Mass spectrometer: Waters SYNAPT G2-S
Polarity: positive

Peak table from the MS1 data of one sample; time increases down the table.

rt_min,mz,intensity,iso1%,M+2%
6.36,235.131,2.5e3,-,-
6.42,310.201,2.9e6,16,-
6.42,251.128,6.5e4,-,-
6.42,358.258,4.9e4,-,-
6.42,365.120,2.3e4,18,-
6.42,121.102,1.6e4,-,-
6.42,412.283,1.6e4,-,-
6.42,149.097,1.2e4,-,-
6.42,253.195,9.7e3,-,-
6.42,271.206,8.7e3,-,-
6.42,505.239,5.6e3,-,-
6.42,305.185,5.1e3,-,-
6.42,189.090,4.5e3,-,-
6.42,233.116,3.9e3,-,-
6.50,367.136,3.0e4,-,-
6.50,199.021,9.2e3,-,-
6.50,533.234,5.7e3,-,-
6.50,333.242,5.1e3,-,-
6.50,453.173,4.7e3,-,-
6.50,147.081,2.9e3,-,-
6.50,145.102,2.5e3,-,-
6.50,172.976,2.3e3,-,-
6.56,336.216,3.4e4,20,-
6.56,287.200,2.5e4,-,-
6.56,413.178,1.4e4,-,-
6.56,453.208,1.1e4,-,-
6.56,435.198,8.3e3,-,-
6.56,237.184,7.0e3,-,-
6.56,549.265,6.7e3,-,-
6.56,351.140,5.1e3,-,-
6.56,389.119,4.2e3,-,-
6.56,191.106,3.7e3,-,-
6.56,293.136,3.3e3,-,-
6.56,427.194,3.0e3,-,-
6.56,437.177,2.7e3,-,-
6.56,337.251,2.6e3,-,-
6.56,551.280,2.5e3,-,-
6.56,481.203,2.4e3,-,-
6.64,303.235,2.7e4,-,-
6.64,135.117,1.7e4,-,-
6.64,465.247,8.4e3,-,-
6.64,354.227,3.2e3,-,-
6.64,107.086,2.8e3,-,-
6.64,344.189,2.6e3,-,-
6.70,312.216,2.9e5,15,-
6.70,430.294,3.1e4,-,-
6.70,451.193,2.1e4,-,-
6.70,356.242,1.7e4,19,-
6.70,253.143,1.1e4,-,-
6.70,595.347,8.7e3,-,-
6.70,448.305,7.8e3,-,-
6.70,439.192,4.6e3,-,-
6.70,285.184,4.2e3,-,-
6.70,147.117,3.5e3,-,-
6.70,353.156,3.3e3,-,-
6.70,189.164,2.9e3,-,-
6.70,257.189,2.5e3,-,-
6.76,314.232,6.4e5,15,-
6.76,295.151,1.4e4,-,-
6.76,344.243,1.0e4,-,-
6.76,277.141,8.7e3,-,-
6.76,204.087,8.3e3,-,-
6.76,279.158,4.7e3,-,-
6.76,151.076,4.7e3,-,-
6.76,326.232,4.6e3,-,-
6.76,215.105,2.4e3,-,-
6.84,391.135,1.2e4,18,-
6.84,355.262,1.1e4,23,-
6.84,373.273,5.0e3,-,-
6.84,235.169,4.1e3,-,-
6.90,358.258,4.9e5,-,-
6.90,357.278,4.2e4,25,-
6.90,591.312,3.3e4,32,-
6.90,453.172,2.3e4,22,-
6.90,237.148,2.0e4,-,-
6.90,607.305,6.8e3,-,-
6.90,435.197,6.1e3,-,-
6.90,321.167,5.0e3,-,-
6.90,161.133,4.8e3,-,-
6.90,319.190,3.5e3,-,-
6.90,257.226,3.2e3,-,-
6.90,413.265,2.6e3,30,-
6.90,455.224,2.4e3,-,-
6.98,317.251,1.2e4,-,-
6.98,179.143,5.0e3,-,-
6.98,382.258,2.7e3,-,-
7.04,441.209,2.1e4,-,-
7.04,415.193,9.8e3,-,-
7.04,251.127,8.2e3,-,-
7.04,261.110,5.6e3,-,-
7.04,393.151,5.1e3,-,-
7.04,485.234,4.3e3,-,-
7.04,265.178,3.7e3,-,-
7.04,533.233,3.4e3,-,-
7.12,340.247,1.6e4,24,-
7.12,255.211,1.2e4,-,-
7.12,353.246,8.6e3,-,-
7.12,489.244,7.6e3,-,-
7.12,371.258,4.2e3,-,-
7.12,511.249,3.8e3,-,-
7.18,414.299,1.1e5,26,-
7.18,472.301,4.0e4,-,-
7.18,432.310,2.3e4,-,-
7.18,555.308,6.5e3,32,-
7.18,163.148,2.7e3,-,-
7.18,321.256,2.6e3,-,-
7.24,330.264,1.5e4,-,-
7.24,384.273,1.2e4,-,-
7.32,342.263,1.4e4,-,-
7.32,470.286,9.0e3,31,-
7.32,449.307,5.9e3,-,-
7.32,491.260,2.6e3,-,-
7.32,459.195,2.5e3,-,-
7.32,366.262,2.3e3,-,-
7.38,513.265,1.5e4,-,-
7.38,430.294,1.5e4,-,-
7.46,437.213,2.9e4,-,-
7.46,355.262,4.7e3,-,-
7.46,203.179,4.0e3,-,-
7.46,465.208,3.0e3,-,-
7.52,288.289,7.7e4,-,-
7.65,449.251,3.1e3,-,-
7.71,209.117,2.5e4,-,-
7.98,316.320,6.6e3,-,-
8.25,359.240,1.3e4,17,-
8.39,332.331,3.2e4,-,-
8.45,115.965,2.8e3,-,-
8.58,141.984,2.6e3,-,-
8.64,139.988,6.3e3,-,-
8.64,100.957,3.7e3,-,-
8.72,365.136,2.7e4,19,-
8.72,395.240,5.0e3,-,-
8.78,335.125,1.6e5,-,-
8.78,351.099,6.3e4,-,-
8.78,313.234,4.8e3,-,-
8.78,149.024,4.1e3,-,-
8.86,683.406,4.6e3,-,-
8.86,522.303,2.6e3,-,-
8.92,595.353,7.4e3,-,-
8.92,625.355,4.4e3,-,-
8.92,669.384,2.5e3,-,-
9.00,504.826,2.3e3,-,-
9.05,727.459,1.7e4,-,-
9.05,226.160,3.3e3,-,-
9.11,283.225,7.4e3,-,-
9.11,327.251,7.0e3,-,-
9.11,683.433,6.0e3,-,-
9.11,463.302,2.5e3,-,-
9.19,375.250,3.6e3,23,-
9.19,550.431,2.3e3,-,-
9.25,350.266,8.4e3,20,-
9.25,282.279,2.9e3,-,-
9.25,366.240,2.6e3,-,-
9.33,297.240,2.2e4,18,-
9.33,341.266,1.0e4,20,-
9.33,228.232,3.4e3,-,-
9.33,311.126,2.4e3,-,-
9.39,473.344,8.6e3,-,-
9.39,429.318,4.4e3,-,-
9.39,533.344,2.8e3,-,-
9.53,144.102,4.5e3,-,-
9.53,373.233,2.8e3,-,-
9.59,311.256,4.7e4,19,-
9.59,355.282,1.6e4,23,-
9.59,327.228,4.2e3,-,-
9.59,371.255,2.5e3,-,-
9.66,337.235,1.0e4,-,-
9.72,282.222,1.0e4,21,-
9.72,170.097,7.0e3,-,-
9.72,270.279,5.7e3,-,-
9.72,282.279,5.5e3,-,-
9.86,550.627,1.5e4,-,-
9.86,325.271,1.0e4,22,-
9.94,173.079,4.0e3,-,-
10.00,369.297,1.1e4,-,-
10.00,413.322,4.2e3,-,-
10.00,385.270,2.4e3,-,-
10.05,317.120,2.9e3,-,-
10.33,215.126,2.4e3,-,-
10.46,339.287,2.5e3,-,-
10.60,393.296,1.0e4,-,-
10.79,612.183,2.7e3,41,-
10.87,610.182,6.6e3,-,-
10.87,631.112,4.9e3,64,56
10.87,611.184,4.2e3,-,-
10.99,457.271,2.9e3,32,-
11.12,217.105,4.1e3,-,-
11.34,701.407,7.6e3,-,-
11.34,685.433,4.6e3,-,-
11.59,357.146,2.4e3,20,-
12.38,125.083,2.7e3,-,-
12.73,557.093,1.8e4,46,41
12.73,536.164,6.5e3,-,-
13.11,124.087,3.1e4,-,-
13.19,102.128,7.0e3,-,-
13.25,242.925,1.0e4,-,-
13.25,258.899,8.5e3,-,-
13.25,103.956,8.0e3,-,-
13.25,122.925,6.3e3,-,-
13.25,378.900,6.2e3,-,-
13.25,394.874,5.9e3,-,-
13.25,462.860,5.1e3,-,-
13.25,446.887,4.7e3,-,-
13.25,387.136,4.3e3,24,-
13.25,274.873,4.3e3,-,-
13.25,144.983,4.2e3,-,-
13.25,229.141,4.0e3,-,-
13.25,105.954,3.5e3,-,-
13.25,106.951,3.3e3,-,-
13.25,158.964,3.0e3,-,-
13.25,362.926,2.9e3,-,-
13.25,128.144,2.8e3,-,-
13.25,478.835,2.7e3,-,-
13.25,410.848,2.7e3,-,-
13.25,530.847,2.5e3,-,-
13.25,403.110,2.4e3,-,-
13.25,598.834,2.4e3,-,-
13.25,174.939,2.4e3,-,-
13.31,371.162,5.5e3,18,-
13.31,226.952,5.4e3,-,-
13.31,750.782,2.9e3,-,-
13.31,666.822,2.6e3,-,-
13.31,734.809,2.5e3,-,-
13.31,818.771,2.4e3,22,29
13.31,190.912,2.4e3,-,-
13.39,118.087,1.8e4,-,-
13.39,247.166,1.7e4,-,-
13.39,230.140,8.7e3,-,-
13.39,140.069,7.9e3,-,-
13.45,139.988,4.0e4,6,39
13.45,100.957,2.4e4,5,12
13.45,124.965,1.3e4,-,-
13.45,115.965,1.2e4,-,-
13.45,137.965,8.2e3,-,-
13.45,182.962,7.1e3,15,-
13.45,138.972,5.6e3,-,-
13.45,117.959,5.1e3,-,-
13.45,126.960,4.7e3,-,-
13.45,109.970,2.8e3,-,-
13.45,141.936,2.7e3,-,-
13.45,143.981,2.3e3,-,-
13.53,125.987,9.7e3,-,-
13.53,241.884,2.9e3,-,-
13.66,113.964,2.3e4,3,-
13.72,141.959,7.4e3,-,-
13.78,137.988,2.1e4,9,-
13.78,126.972,5.4e3,-,-
13.78,159.957,4.1e3,-,-
13.78,117.935,3.9e3,-,-
13.78,208.944,2.8e3,-,-
13.78,114.972,2.7e3,-,-
13.86,190.933,7.9e3,-,-
13.86,158.962,3.8e3,10,20
13.86,130.967,3.8e3,-,-
13.86,142.967,3.6e3,-,-
13.86,262.857,3.1e3,10,-
13.86,167.917,2.9e3,-,-
13.86,172.977,2.3e3,-,-
13.99,112.956,4.3e3,-,-
